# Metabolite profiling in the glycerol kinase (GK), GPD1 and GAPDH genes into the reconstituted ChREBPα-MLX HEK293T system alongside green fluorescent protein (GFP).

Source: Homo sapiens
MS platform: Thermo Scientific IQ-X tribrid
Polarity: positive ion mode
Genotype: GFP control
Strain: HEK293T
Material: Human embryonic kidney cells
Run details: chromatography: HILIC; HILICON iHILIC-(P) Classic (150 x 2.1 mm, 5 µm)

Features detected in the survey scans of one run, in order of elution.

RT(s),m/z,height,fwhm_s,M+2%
583,112.051,9.7e4,14,-
583,228.110,7.0e4,26,-
583,212.106,3.6e4,21,-
583,212.083,3.4e4,20,-
585,262.051,1.7e5,26,-
585,320.109,5.3e4,9,-
586,259.093,5.0e5,8,-
586,262.140,6.4e4,9,-
586,89.071,4.8e4,17,-
586,148.080,4.6e4,42,-
586,315.059,4.4e4,6,-
588,290.146,2.2e5,8,-
588,266.056,6.8e4,23,-
588,250.082,4.2e4,9,-
589,156.077,2.2e5,14,-
589,301.044,2.1e5,8,-
589,285.070,6.8e4,8,-
589,346.048,3.5e4,23,-
591,617.699,2.1e5,11,-
591,823.429,1.8e5,8,-
591,706.657,1.7e5,11,-
591,287.028,1.4e5,8,-
591,988.114,1.1e5,8,-
591,399.145,1.1e5,11,-
591,309.166,9.4e4,11,-
591,823.263,8.8e4,9,-
591,231.061,8.3e4,8,-
591,987.913,7.4e4,8,-
591,988.515,6.5e4,9,-
591,271.054,4.4e4,8,-
593,706.227,6.8e5,9,-
593,307.084,6.3e5,9,-
593,618.200,5.7e5,9,-
593,705.941,5.6e5,9,-
593,617.824,5.4e5,9,-
593,706.371,5.1e5,9,-
593,706.514,3.4e5,9,-
593,823.597,2.7e5,8,-
593,705.798,2.2e5,9,-
593,651.116,2.1e5,9,18
593,618.451,1.6e5,11,-
593,635.141,1.3e5,8,-
593,618.577,1.2e5,9,-
593,988.315,9.8e4,8,-
593,355.020,6.1e4,8,-
593,140.082,5.0e4,22,-
593,421.174,4.0e4,14,-
593,153.288,3.6e4,6,-
594,242.657,8.6e4,12,-
594,163.098,8.1e4,19,-
594,139.098,7.9e4,19,-
594,242.654,7.0e4,9,-
594,283.123,4.9e4,31,-
594,249.650,4.1e4,8,-
594,327.086,4.0e4,6,-
594,988.715,3.9e4,11,-
594,300.672,3.8e4,6,-
594,274.146,3.6e4,12,-
594,116.075,3.5e4,42,-
594,242.661,3.4e4,9,-
596,144.048,4.2e5,17,4
596,250.051,3.6e5,19,7
596,258.151,1.2e5,9,-
596,234.077,6.7e4,22,-
596,948.461,5.4e4,8,-
597,746.100,5.6e5,8,6
597,100.112,3.4e5,23,-
597,394.129,1.2e5,9,-
597,248.077,9.0e4,20,-
597,948.712,6.3e4,8,-
597,131.118,5.7e4,20,-
597,286.033,5.0e4,6,-
599,279.687,3.2e5,11,-
599,467.998,8.4e4,8,-
599,265.099,4.6e4,12,-
599,489.967,3.9e4,8,-
599,338.031,3.8e4,9,-
599,268.946,3.5e4,9,-
600,274.041,5.0e5,9,14
600,123.040,4.9e5,19,14
600,380.113,4.5e5,9,3
600,407.032,4.5e5,6,-
600,215.017,4.1e5,8,-
600,297.057,1.2e5,9,-
600,272.008,7.4e4,8,-
600,444.988,6.9e4,8,-
600,293.987,6.0e4,8,-
600,82.014,4.3e4,19,-
600,312.981,3.8e4,8,-
602,259.022,1.6e5,8,-
602,226.181,1.1e5,20,-
602,260.186,9.9e4,23,-
602,210.061,6.4e4,9,-
602,277.032,5.8e4,8,-
602,349.204,5.0e4,9,-
603,166.073,6.6e4,9,-
603,414.101,5.2e4,8,-
605,698.973,8.8e4,8,-
605,451.150,6.9e4,12,-
605,492.194,5.8e4,8,-
605,134.118,5.4e4,14,-
606,372.036,2.1e5,11,12
606,709.936,1.8e5,9,-
606,239.139,1.8e5,115,-
606,710.079,1.8e5,11,-
606,710.223,1.3e5,11,-
606,709.793,1.3e5,11,-
606,710.366,8.9e4,11,-
606,621.446,7.3e4,9,-
606,827.923,5.9e4,6,-
606,621.571,5.1e4,14,-
606,265.158,3.6e4,20,-
608,310.009,1.0e5,9,-
608,100.024,6.4e4,19,-
608,710.509,5.5e4,8,-
608,621.320,5.4e4,11,-
608,621.195,5.2e4,8,-
608,292.983,3.7e4,6,-
608,313.176,3.4e4,97,-
610,524.957,6.5e5,9,16
610,547.973,3.7e5,9,18
610,523.973,3.2e5,9,-
610,990.915,1.6e5,9,18
610,97.991,1.2e5,19,-
610,522.932,1.1e5,12,-
610,828.091,9.7e4,11,-
610,141.051,8.3e4,20,-
610,928.001,7.9e4,8,-
610,139.018,7.9e4,17,-
610,709.650,6.0e4,9,-
610,604.923,4.8e4,11,-
610,152.057,3.7e4,11,-
611,606.085,6.3e5,8,5
611,968.945,7.1e4,8,-
611,544.902,5.5e4,11,-
611,149.023,4.9e4,186,-
611,257.150,4.0e4,89,-
611,949.970,3.7e4,6,-
613,400.245,5.2e4,70,-
613,104.111,4.9e4,11,-
613,969.194,4.3e4,9,-
613,405.010,3.8e4,16,-
614,340.064,1.4e5,13,-
614,104.110,6.2e4,11,-
614,969.051,5.1e4,11,-
614,969.337,4.5e4,8,-
614,404.008,3.5e4,11,-
616,167.082,6.2e4,141,-
616,306.264,5.9e4,368,-
616,226.144,5.8e4,181,-
616,368.042,3.8e4,6,-
617,104.109,8.9e4,13,-
617,161.129,6.5e4,20,-
617,207.124,6.1e4,181,-
617,200.184,4.6e4,320,-
617,775.213,4.3e4,6,-
617,209.165,3.6e4,316,-
617,366.097,3.4e4,11,-
619,136.062,5.8e5,22,-
619,188.176,3.1e5,11,-
619,250.051,2.5e5,11,-
619,188.116,2.1e5,9,-
619,289.238,2.1e5,370,-
619,208.170,1.8e5,321,-
619,156.077,1.7e5,11,15
619,375.225,1.5e5,8,-
619,125.071,1.4e5,184,-
619,202.180,1.1e5,313,-
619,266.056,9.0e4,11,-
619,609.940,9.0e4,9,-
619,172.153,8.0e4,271,-
619,587.970,7.9e4,8,-
619,112.087,7.5e4,14,-
619,250.082,6.8e4,11,-
619,117.066,5.9e4,186,-
619,241.155,5.1e4,163,-
619,277.095,4.0e4,11,-
619,189.135,4.0e4,8,-
619,165.114,3.8e4,173,-
619,399.145,3.5e4,8,-
619,421.174,3.4e4,11,-
620,99.055,2.0e5,178,-
620,190.108,2.0e5,83,-
620,306.077,1.8e5,14,-
620,194.118,1.4e5,314,-
620,194.154,1.3e5,174,-
620,95.060,1.3e5,45,-
620,234.077,7.6e4,11,-
620,150.055,7.6e4,167,-
620,195.123,5.3e4,186,-
620,251.175,4.3e4,9,-
620,240.160,4.0e4,140,-
620,166.098,3.5e4,235,-
620,127.087,3.5e4,186,-
620,143.082,3.4e4,350,-
622,102.128,2.4e5,311,-
622,88.076,1.4e5,316,-
622,212.165,1.4e5,313,-
622,230.104,1.3e5,91,-
622,76.076,1.3e5,11,-
622,243.027,1.1e5,9,-
622,251.167,9.5e4,25,-
622,228.113,8.7e4,49,-
622,101.107,4.5e4,30,-
622,279.160,4.1e4,319,-
624,228.089,1.0e5,75,-
624,225.016,3.4e4,9,-
624,224.128,3.4e4,180,-
625,340.020,5.7e4,16,-
625,788.880,5.5e4,20,-
625,718.956,4.7e4,13,-
625,229.098,4.1e4,55,-
625,344.050,3.9e4,8,-
625,788.813,3.8e4,31,-
625,845.299,3.5e4,24,-
627,306.094,5.1e5,8,-
627,378.960,1.3e5,13,-
627,263.088,1.0e5,8,-
627,248.077,5.4e4,13,-
627,702.981,5.1e4,11,-
627,362.986,4.4e4,14,-
628,681.000,3.3e5,8,-
628,823.989,2.0e5,6,-
628,845.959,1.1e5,8,-
628,522.989,5.7e4,8,-
628,662.990,5.2e4,8,-
628,352.093,4.9e4,17,-
628,404.000,4.8e4,9,-
628,521.948,4.0e4,9,-
630,204.033,2.1e5,11,-
630,186.022,1.8e5,11,-
630,232.028,1.3e5,9,-
630,112.051,1.1e5,14,-
630,228.117,3.8e4,57,-
630,739.575,3.4e4,14,-
631,358.031,6.7e4,8,-
633,258.663,1.1e5,11,-
633,788.946,5.2e4,25,-
633,845.084,4.2e4,22,-
636,228.087,9.6e4,84,-
638,424.103,5.4e5,8,-
638,164.128,1.6e5,14,-
638,285.198,8.9e4,17,-
638,387.261,6.2e4,11,-
638,194.134,4.1e4,9,-
638,371.015,3.7e4,9,-
638,133.074,3.5e4,9,-
639,353.004,8.7e4,9,-
641,482.138,1.6e5,9,-
646,405.010,6.6e5,10,-
646,598.069,3.1e5,8,6
646,364.204,2.7e5,10,-
646,306.077,1.9e5,22,-
646,422.037,1.0e5,8,-
646,618.998,9.7e4,10,-
646,581.042,6.2e4,10,-
646,603.024,4.8e4,10,-
649,309.166,5.2e4,19,-
650,192.123,7.5e4,16,-
650,266.056,6.4e4,24,-
650,206.141,5.0e4,11,-
650,250.082,4.8e4,22,-
650,254.161,4.3e4,14,-
650,607.222,3.7e4,6,-
652,406.146,6.0e4,8,-
654,392.131,3.7e4,8,-
655,390.960,6.9e4,9,-
655,139.018,4.5e4,13,-
657,545.968,5.7e5,9,17
657,563.979,5.4e5,9,16
657,561.953,8.0e4,13,-
657,562.995,7.6e4,9,-
657,152.057,4.8e4,9,-
657,125.038,4.2e4,21,-
657,583.925,3.8e4,11,-
657,97.029,3.6e4,21,-
661,399.901,6.8e4,14,-
661,203.165,4.4e4,13,-
665,204.148,2.5e5,11,-
665,203.139,1.2e5,13,-
665,158.129,8.5e4,13,-
666,203.142,1.5e5,9,-
666,147.113,1.2e5,16,-
666,129.102,4.4e4,17,-
668,188.176,3.8e5,36,-
668,205.155,3.4e5,13,-
671,156.077,1.5e5,25,-
671,160.076,1.5e5,21,-
671,371.266,1.2e5,13,-
671,238.637,1.1e5,11,-
671,186.137,7.3e4,11,-
671,177.102,6.0e4,22,-
674,418.908,5.3e4,13,-
676,248.143,2.2e5,13,-
676,282.182,3.6e4,14,-
677,137.071,8.5e4,14,-
677,338.526,7.5e4,10,-
677,345.250,5.3e4,11,-
677,173.129,3.7e4,13,-
681,160.902,5.2e4,32,-
682,189.152,7.2e4,10,-
682,744.499,5.1e4,14,-
682,437.915,4.1e4,13,-
682,176.876,3.4e4,32,-
684,233.655,3.7e5,14,-
684,130.086,2.4e5,13,-
684,819.250,5.1e4,13,-
684,744.955,5.0e4,14,-
684,94.930,4.6e4,33,-
684,819.149,4.3e4,17,-
684,144.138,4.1e4,11,-
685,744.682,1.1e5,8,-
685,744.773,8.4e4,11,-
685,189.150,8.3e4,10,-
685,189.168,7.9e4,11,-
685,190.158,6.6e4,10,-
685,819.049,5.5e4,13,-
687,744.864,7.3e4,18,-
687,744.590,6.5e4,18,-
687,818.948,4.6e4,18,-
687,154.990,3.8e4,6,-
687,881.279,3.6e4,13,-
689,220.647,1.8e5,14,-
689,933.060,4.1e4,16,-
689,933.120,3.9e4,11,-
689,932.884,3.8e4,19,-
689,881.224,3.5e4,6,-
690,475.054,8.3e4,8,-
690,244.166,6.8e4,11,-
692,174.124,5.0e4,9,-
692,344.186,3.4e4,6,-
693,214.647,2.2e5,14,-
693,70.065,2.1e5,20,-
693,221.149,5.1e4,17,-
695,191.139,1.5e5,12,-
695,228.113,7.5e4,12,-
695,258.110,4.0e4,9,-
695,369.278,4.0e4,12,-
696,322.060,1.2e5,8,-
696,228.089,6.8e4,16,-
696,101.071,6.7e4,314,-
696,85.076,6.3e4,20,-
696,194.045,5.2e4,6,-
696,881.169,3.8e4,12,-
696,454.168,3.7e4,6,-
698,184.074,6.1e5,12,-
698,665.129,4.7e5,8,6
698,286.056,4.4e5,9,-
698,276.072,3.9e5,8,-
698,681.103,3.2e5,6,12
698,367.136,3.1e5,9,-
698,194.085,2.5e5,14,-
698,258.061,1.9e5,9,-
698,714.728,1.9e5,24,-
698,260.186,1.2e5,9,-
698,425.141,9.2e4,9,-
698,247.094,7.9e4,12,-
698,148.061,7.8e4,11,-
698,80.519,7.7e4,9,-
698,857.470,7.4e4,9,-
698,703.085,7.4e4,9,-
698,228.086,7.2e4,14,-
698,80.520,6.6e4,9,-
698,240.051,6.6e4,8,-
698,719.059,6.4e4,9,-
698,309.095,6.3e4,12,-
698,660.174,6.2e4,6,-
698,492.183,5.7e4,6,-
698,779.338,5.4e4,16,-
698,932.943,4.6e4,24,-
698,212.056,3.8e4,9,-
698,376.540,3.7e4,9,-
699,190.108,1.5e5,14,-
699,779.611,1.4e5,19,-
699,779.702,1.3e5,20,-
699,310.202,8.5e4,163,-
699,571.122,7.0e4,9,-
699,555.147,6.8e4,9,-
699,779.884,6.4e4,17,-
699,857.171,6.0e4,11,-
699,113.071,4.0e4,318,-
701,250.051,5.4e5,14,8
701,343.235,2.5e5,11,-
701,266.056,2.0e5,16,-
701,587.126,8.6e4,11,-
701,234.077,8.5e4,17,-
701,571.152,8.3e4,11,-
701,228.110,6.6e4,12,-
701,382.016,5.8e4,14,-
701,397.989,5.4e4,14,-
701,857.371,5.1e4,14,-
701,232.041,4.5e4,14,-
701,122.081,4.1e4,54,-
702,714.561,1.4e5,20,-
702,779.520,1.1e5,25,-
702,250.082,1.0e5,16,-
702,172.121,6.9e4,12,-
702,277.095,4.6e4,16,-
702,857.271,4.2e4,20,-
702,252.640,3.6e4,9,-
